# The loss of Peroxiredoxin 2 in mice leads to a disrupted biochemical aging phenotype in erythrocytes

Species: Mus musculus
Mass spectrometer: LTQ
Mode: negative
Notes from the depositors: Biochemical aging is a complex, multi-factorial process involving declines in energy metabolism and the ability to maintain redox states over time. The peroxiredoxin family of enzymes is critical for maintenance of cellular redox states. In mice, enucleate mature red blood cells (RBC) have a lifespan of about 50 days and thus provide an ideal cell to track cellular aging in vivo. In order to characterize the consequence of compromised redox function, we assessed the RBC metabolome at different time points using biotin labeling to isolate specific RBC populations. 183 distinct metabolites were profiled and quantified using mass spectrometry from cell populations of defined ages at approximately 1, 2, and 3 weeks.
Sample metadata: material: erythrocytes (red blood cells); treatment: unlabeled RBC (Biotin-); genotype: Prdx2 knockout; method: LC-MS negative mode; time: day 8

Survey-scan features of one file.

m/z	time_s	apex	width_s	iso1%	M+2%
430.1	311	6.4e3	2	-	-
462.5	311	4.9e3	2	-	-
581.4	311	2.4e3	2	-	-
833.7	311	2.4e3	5	-	-
819.6	311	2.4e3	2	-	-
512.5	311	2.3e3	3	-	-
471.4	311	2.1e3	4	-	-
822.4	311	2.1e3	5	-	-
929.8	311	2.1e3	4	-	-
499.1	311	2.0e3	4	-	-
658.3	311	1.7e3	5	-	-
305.3	312	1.5e4	2	30	-
416.3	312	7.3e3	3	-	-
457.5	312	5.9e3	2	41	-
231.1	312	5.5e3	21	-	-
426.4	312	5.2e3	3	-	-
392.3	312	3.9e3	7	-	-
288.1	312	3.3e3	3	-	-
456.4	312	3.1e3	3	-	-
496.3	312	2.3e3	5	-	-
876.6	312	2.0e3	9	-	-
777.3	312	1.7e3	4	-	-
606.1	312	1.3e3	3	-	-
223.2	312	7.9e3	3	-	-
224.3	312	2.8e3	13	-	-
738.5	312	2.8e3	5	-	-
553.5	312	1.8e3	5	-	-
363.1	313	1.5e4	2	-	-
770.2	313	1.3e4	2	-	-
221.3	313	9.5e3	2	-	-
247.2	313	6.9e3	2	-	-
436.7	313	6.0e3	2	-	-
414.1	313	6.0e3	4	-	-
384.4	313	4.5e3	6	-	-
118.2	313	4.3e3	8	-	-
534.6	313	4.1e3	5	-	-
466.3	313	3.8e3	6	-	-
220.2	313	3.5e3	7	-	-
623.2	313	3.4e3	3	-	-
246.2	313	2.8e3	6	-	-
